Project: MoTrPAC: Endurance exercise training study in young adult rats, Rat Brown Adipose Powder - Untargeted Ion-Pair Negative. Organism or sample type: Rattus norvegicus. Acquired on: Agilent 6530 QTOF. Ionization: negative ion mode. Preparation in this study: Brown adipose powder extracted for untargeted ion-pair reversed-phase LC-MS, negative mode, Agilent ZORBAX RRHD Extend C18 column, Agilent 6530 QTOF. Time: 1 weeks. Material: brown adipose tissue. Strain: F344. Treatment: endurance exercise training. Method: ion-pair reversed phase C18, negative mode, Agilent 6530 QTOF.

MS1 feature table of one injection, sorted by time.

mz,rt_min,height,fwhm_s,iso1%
271.985,9.24,2.3e3,6,-
629.135,9.25,8.6e3,6,30
854.127,9.25,8.1e3,5,52
1092.120,9.25,7.9e3,7,38
536.069,9.25,7.7e3,6,18
1181.671,9.25,7.1e3,7,32
970.638,9.25,5.7e3,7,24
1076.657,9.25,4.9e3,6,-
523.012,9.25,4.8e3,8,-
309.954,9.25,4.0e3,8,-
198.918,9.25,3.3e3,7,-
971.139,9.25,3.2e3,6,27
1178.662,9.25,2.6e3,5,-
1192.664,9.25,2.6e3,6,76
557.092,9.27,9.2e3,11,-
881.085,9.27,8.0e3,8,27
670.050,9.27,6.1e3,8,-
311.977,9.27,6.0e3,9,-
519.041,9.27,4.0e3,7,-
232.010,9.27,3.8e3,10,-
1114.106,9.27,3.3e3,9,44
506.042,9.27,2.9e3,10,-
1087.145,9.27,2.8e3,7,27
768.127,9.29,5.6e3,10,30
1120.117,9.29,5.4e3,9,42
163.937,9.29,4.9e3,9,-
903.067,9.29,4.3e3,6,19
909.082,9.29,3.7e3,5,-
558.087,9.29,2.4e3,7,-
676.064,9.30,8.0e3,10,29
295.006,9.30,5.7e3,8,-
528.024,9.30,4.1e3,7,-
347.054,9.30,2.3e3,7,-
1079.173,9.32,5.9e3,4,30
322.044,9.32,4.3e3,5,-
181.947,9.32,3.6e3,9,-
1073.154,9.32,2.9e3,9,-
761.042,9.32,2.8e3,5,-
635.121,9.34,7.0e3,6,38
1048.122,9.34,4.6e3,4,37
1026.141,9.34,3.7e3,4,-
868.139,9.34,2.8e3,4,38
931.135,9.34,2.8e3,4,-
299.006,9.34,2.2e3,3,-
815.106,9.35,1.1e4,5,23
837.087,9.35,7.1e3,4,31
626.051,9.35,4.4e3,5,-
820.047,9.35,3.8e3,5,-
1009.100,9.35,2.9e3,4,-
987.119,9.35,2.4e3,6,-
798.065,9.37,1.1e4,5,27
1170.125,9.37,4.9e3,5,34
1179.194,9.37,4.2e3,5,39
672.009,9.37,3.9e3,6,33
689.047,9.37,3.8e3,5,30
1131.103,9.39,8.0e3,6,47
133.014,9.39,6.3e3,6,-
622.068,9.39,4.7e3,6,24
1153.084,9.39,4.1e3,6,45
665.991,9.39,2.2e3,6,-
861.073,9.40,5.6e3,9,-
710.058,9.40,4.0e3,7,-
289.018,9.40,3.2e3,6,-
817.110,9.40,3.0e3,8,25
706.001,9.42,5.3e3,6,-
704.043,9.42,4.5e3,6,39
1010.078,9.42,3.1e3,5,35
650.033,9.42,3.1e3,6,19
975.117,9.42,2.9e3,8,37
726.032,9.42,2.7e3,8,-
691.051,9.44,1.2e4,8,21
707.016,9.44,7.5e3,7,28
953.137,9.44,4.5e3,6,43
791.994,9.44,2.5e3,8,30
839.287,9.44,2.2e3,8,44
798.012,9.45,4.9e3,8,30
1142.120,9.45,4.8e3,6,40
644.029,9.45,4.4e3,8,-
803.104,9.47,5.2e3,5,34
825.085,9.47,4.2e3,4,-
1164.099,9.47,3.6e3,5,-
386.033,9.47,3.5e3,6,31
524.112,9.47,2.4e3,6,-
259.018,9.49,1.1e4,5,-
371.070,9.49,5.0e3,4,-
273.966,9.49,3.5e3,5,-
620.015,9.49,2.4e3,5,-
782.143,9.50,2.4e3,8,36
663.087,9.50,2.2e3,7,-
698.122,9.52,9.8e3,6,28
431.034,9.52,2.7e3,13,-
219.978,9.54,2.8e3,6,-
673.052,9.55,7.7e3,6,22
610.056,9.55,3.0e3,6,31
633.126,9.57,3.9e3,14,-
695.034,9.57,3.0e3,6,25
467.092,9.59,6.0e3,5,29
124.984,9.59,4.1e3,21,-
640.068,9.59,4.1e3,6,-
217.003,9.59,3.7e3,23,-
225.927,9.59,3.0e3,9,-
161.914,9.59,2.6e3,10,-
130.945,9.59,2.4e3,20,-
725.045,9.59,2.2e3,5,-
703.063,9.60,4.2e3,6,-
749.190,9.62,6.9e3,6,45
404.150,9.62,3.6e3,6,-
1177.154,9.64,2.9e3,5,36
750.002,9.65,6.7e3,6,23
659.008,9.65,4.5e3,6,25
905.127,9.65,4.1e3,6,42
1155.087,9.65,3.3e3,6,36
834.979,9.65,3.3e3,6,32
704.110,9.65,2.6e3,10,-
927.110,9.65,2.6e3,5,30
656.033,9.65,2.5e3,6,40
1183.083,9.67,5.0e3,5,49
687.051,9.67,4.8e3,6,37
791.082,9.67,4.4e3,7,44
382.101,9.67,3.4e3,5,-
662.050,9.67,2.9e3,6,-
1177.067,9.67,2.6e3,6,-
743.985,9.67,2.5e3,7,-
832.031,9.67,2.3e3,5,33
788.068,9.69,1.0e4,5,30
810.050,9.69,4.2e3,5,36
193.171,9.69,2.2e3,9,-
1045.053,9.70,4.5e3,5,41
207.014,9.70,3.8e3,7,-
160.044,9.72,1.0e4,5,-
526.995,9.72,6.8e3,6,-
885.041,9.72,5.4e3,5,34
464.000,9.72,4.4e3,5,-
245.023,9.72,4.2e3,6,-
115.004,9.72,3.7e3,6,-
907.022,9.72,2.9e3,5,-
242.047,9.72,2.8e3,5,-
672.022,9.72,2.3e3,5,-
135.030,9.72,2.2e3,7,-
678.098,9.74,4.5e3,6,23
548.978,9.74,2.8e3,5,-
184.986,9.75,2.9e3,7,-
504.078,9.75,2.3e3,6,-
59.015,9.77,6.5e3,9,-
1185.092,9.77,6.1e3,5,41
849.028,9.77,4.4e3,4,28
137.038,9.77,3.5e3,5,-
527.044,9.77,2.9e3,3,-
950.047,9.77,2.6e3,3,-
457.016,9.79,1.1e4,4,15
379.072,9.79,9.3e3,5,17
1100.164,9.79,8.3e3,5,56
543.083,9.79,7.8e3,5,-
715.187,9.79,7.0e3,4,-
928.061,9.79,6.0e3,4,33
369.276,9.79,4.0e3,7,25
1089.131,9.79,2.9e3,4,-
953.105,9.79,2.4e3,4,46
1122.146,9.79,2.4e3,4,53
195.993,9.79,2.3e3,5,-
477.040,9.80,5.4e3,4,18
554.089,9.80,5.4e3,5,-
1198.131,9.80,2.5e3,4,-
1057.954,9.82,5.5e3,4,-
575.007,9.82,4.6e3,4,-
670.049,9.82,2.7e3,6,44
1001.984,9.84,5.4e3,5,-
216.910,9.84,3.0e3,4,-
904.018,9.85,6.9e3,4,26
1022.215,9.85,4.9e3,4,44
697.147,9.85,4.3e3,14,32
800.036,9.85,3.1e3,5,28
1107.143,9.85,3.1e3,7,43
806.050,9.87,6.4e3,4,24
760.070,9.87,3.5e3,5,-
1011.182,9.87,2.8e3,5,39
1004.114,9.89,1.2e4,5,47
662.102,9.89,9.6e3,7,28
540.054,9.89,5.8e3,6,25
1026.095,9.89,5.6e3,5,35
771.078,9.89,5.0e3,7,-
725.098,9.89,3.8e3,5,28
768.102,9.89,2.6e3,7,-
338.989,9.90,1.1e4,6,9
1189.113,9.90,5.1e3,4,-
749.095,9.90,3.2e3,6,24
1135.111,9.92,8.7e3,6,47
545.974,9.92,4.7e3,9,14
1129.098,9.92,4.5e3,5,45
1169.098,9.92,3.8e3,8,38
973.003,9.92,3.4e3,7,-
1157.093,9.92,2.6e3,6,45
1089.132,9.94,5.4e3,5,34
788.002,9.94,5.0e3,6,23
1193.049,9.94,4.1e3,4,-
905.964,9.94,3.7e3,6,33
773.085,9.94,2.9e3,9,49
969.099,9.94,2.6e3,5,-
1021.091,9.95,9.4e3,6,28
594.062,9.95,4.6e3,6,26
657.058,9.95,4.6e3,7,32
441.041,9.95,4.1e3,7,-
526.967,9.95,3.6e3,7,-
868.071,9.95,2.6e3,6,-
525.947,9.95,2.4e3,7,-
1043.070,9.95,2.3e3,7,36
869.050,9.95,2.2e3,7,-
532.982,9.97,1.1e4,8,19
780.034,9.97,7.6e3,5,14
530.007,9.97,5.0e3,6,-
891.005,9.97,4.8e3,5,-
918.998,9.97,4.6e3,6,30
980.932,9.97,2.9e3,5,40
339.079,9.97,2.8e3,6,-
912.986,9.97,2.6e3,5,35
376.118,9.98,4.0e3,5,-
353.005,9.98,3.9e3,6,-
617.960,9.98,3.6e3,7,-
553.902,9.98,3.4e3,7,17
673.970,9.98,2.9e3,7,21
802.013,9.98,2.5e3,5,-
640.030,10.00,8.4e3,5,20
552.904,10.00,2.3e3,5,-
405.073,10.02,4.4e3,6,-
405.029,10.02,4.1e3,5,-
275.997,10.02,3.9e3,6,-
662.014,10.02,3.1e3,7,-
435.957,10.02,2.8e3,5,-
298.069,10.03,5.8e3,5,-
1089.186,10.05,1.2e4,6,47
805.145,10.05,5.8e3,6,42
910.103,10.05,2.3e3,4,-
1111.168,10.07,8.2e3,6,45
389.079,10.07,4.2e3,6,-
1133.149,10.07,3.1e3,6,60
790.037,10.07,2.8e3,5,-
706.121,10.08,7.1e3,6,37
791.098,10.08,3.4e3,7,34
246.017,10.08,3.1e3,6,-
493.106,10.12,9.9e3,6,25
916.211,10.12,2.7e3,6,60
605.135,10.13,4.4e3,6,30
371.105,10.13,2.4e3,6,-
871.230,10.15,2.9e3,6,35
803.839,10.15,2.6e3,19,34
612.147,10.15,2.4e3,21,-
964.229,10.20,4.1e3,6,48
644.146,10.20,3.9e3,6,52
338.990,10.20,3.3e3,6,-
540.074,10.20,2.5e3,8,29
124.984,10.22,4.8e3,25,-
467.181,10.25,2.8e3,5,-
326.193,10.27,3.9e3,26,24
141.017,10.27,3.5e3,18,-
143.991,10.27,2.5e3,24,-
422.088,10.28,8.1e3,6,16
486.877,10.28,2.2e3,18,-
522.987,10.30,2.4e3,46,-
130.944,10.30,2.4e3,15,-
316.921,10.32,2.6e3,17,-
225.926,10.33,3.5e3,15,-
401.899,10.33,3.0e3,17,-
571.853,10.35,2.6e3,16,-
443.252,10.37,2.2e3,8,32
345.134,10.38,4.9e3,5,26
650.146,10.40,3.4e3,7,-
271.057,10.40,2.2e3,5,-
832.060,10.42,8.8e3,6,28
673.121,10.42,5.7e3,5,24
404.018,10.42,5.6e3,4,-
128.035,10.42,4.5e3,5,-
146.046,10.42,4.2e3,5,-
347.049,10.42,4.2e3,5,-
955.229,10.42,3.7e3,5,34
517.002,10.42,3.6e3,7,18
96.010,10.42,3.1e3,7,-
601.980,10.42,2.8e3,7,-
432.025,10.42,2.7e3,6,20
695.103,10.42,2.6e3,5,-
752.095,10.42,2.6e3,6,27
226.036,10.42,2.2e3,5,-
495.021,10.43,4.8e3,7,23
854.042,10.43,3.9e3,7,38
848.054,10.43,3.6e3,6,39
971.200,10.43,3.3e3,6,51
401.054,10.43,2.9e3,6,-
481.977,10.47,2.2e3,22,-
493.107,10.50,3.0e3,6,-
462.067,10.52,3.8e3,6,-
172.991,10.53,3.8e3,5,-
401.898,10.53,2.7e3,8,-
600.067,10.55,5.9e3,5,-
628.938,10.55,2.9e3,11,-
713.256,10.57,1.1e4,4,35
515.089,10.57,9.7e3,6,19
798.235,10.57,4.7e3,5,50
543.965,10.57,4.3e3,18,18
509.139,10.57,4.1e3,6,-
874.110,10.57,4.0e3,6,44
512.115,10.57,3.4e3,6,34
685.044,10.57,2.8e3,6,-
883.212,10.57,2.7e3,4,-
896.094,10.57,2.6e3,6,-
795.259,10.57,2.6e3,5,-
594.048,10.57,2.5e3,6,-
443.065,10.57,2.2e3,5,-
612.947,10.58,1.0e4,9,-
719.907,10.58,5.6e3,7,-
634.930,10.58,5.4e3,8,17
316.921,10.58,4.0e3,7,-
486.876,10.58,3.7e3,8,-
804.885,10.58,3.3e3,9,-
571.854,10.58,3.0e3,7,-
589.921,10.58,2.3e3,7,-
697.924,10.58,2.3e3,9,-
549.952,10.60,2.4e3,11,-
465.106,10.60,2.2e3,4,-
792.946,10.62,7.4e3,4,-
877.925,10.62,3.8e3,3,-
1173.950,10.62,3.1e3,6,-
991.113,10.62,3.0e3,4,-
1167.958,10.62,2.8e3,6,-
1129.987,10.63,8.4e3,6,38
782.134,10.63,5.8e3,7,-
679.967,10.63,5.2e3,6,20
1151.966,10.63,5.0e3,7,65
1123.994,10.63,4.3e3,6,31
1145.975,10.63,4.0e3,6,-
701.952,10.63,4.0e3,6,-
913.011,10.63,3.9e3,4,-
616.978,10.63,3.1e3,6,-
1062.999,10.63,2.5e3,7,-
786.931,10.63,2.5e3,6,-
698.984,10.63,2.4e3,6,-
678.952,10.65,4.3e3,6,-
1102.018,10.65,3.1e3,7,49
878.080,10.65,2.2e3,7,-
793.101,10.70,6.4e3,7,-
1193.137,10.70,2.9e3,7,-
832.100,10.70,2.5e3,8,-
1035.174,10.73,5.8e3,8,36
828.113,10.73,3.6e3,7,36
885.092,10.73,3.5e3,7,33
884.078,10.73,2.2e3,7,-
593.021,10.75,1.1e4,7,18
627.124,10.77,2.6e3,6,-
904.105,10.77,2.6e3,8,-
1061.065,10.77,2.4e3,8,42
506.090,10.77,2.3e3,5,-
621.039,10.78,9.8e3,6,22
976.088,10.78,6.5e3,8,28
638.030,10.82,7.6e3,7,-
146.966,10.82,6.9e3,8,-
782.134,10.82,5.1e3,8,38
432.126,10.82,5.0e3,7,-
504.944,10.82,3.7e3,9,-
320.062,10.82,3.2e3,6,-
418.113,10.82,2.9e3,4,-
934.187,10.82,2.8e3,8,-
417.119,10.83,2.4e3,6,-
634.929,10.88,4.6e3,9,-
755.074,10.88,3.0e3,7,-
719.907,10.88,2.8e3,9,-
776.110,10.90,5.3e3,8,33
1100.911,10.90,3.0e3,7,-
713.169,10.92,5.4e3,5,35
624.905,10.92,4.5e3,17,-
549.952,10.92,3.8e3,20,-
587.978,10.92,2.4e3,13,-
621.920,10.93,6.3e3,9,-
628.913,10.93,4.3e3,15,-
625.939,10.93,3.0e3,13,-
1058.951,10.93,2.6e3,13,-
1090.885,10.93,2.3e3,15,-
561.908,10.95,4.9e3,14,20
1028.982,10.95,3.3e3,13,-
989.957,10.95,3.0e3,12,30
789.451,10.95,2.7e3,5,-
623.923,10.95,2.4e3,11,-
885.111,10.97,1.0e4,7,51
1072.912,10.97,8.6e3,10,26
1068.903,10.97,7.7e3,8,35
521.007,10.97,6.1e3,7,-
1042.949,10.97,4.2e3,6,-
1028.002,10.97,2.8e3,7,-
771.947,10.98,5.3e3,6,25
1159.040,10.98,3.5e3,6,43
1063.903,10.98,2.6e3,8,-
1094.895,10.98,2.2e3,15,-
835.040,11.00,5.4e3,6,33
576.911,11.00,2.3e3,10,-
1057.949,11.02,5.7e3,13,-
618.923,11.02,2.7e3,10,-
622.903,11.02,2.4e3,10,-
1078.929,11.03,8.1e3,9,32
1087.877,11.03,6.2e3,9,38
739.202,11.03,4.4e3,17,37
748.115,11.05,4.7e3,6,24
634.930,11.07,6.5e3,11,17
643.879,11.07,3.7e3,10,-
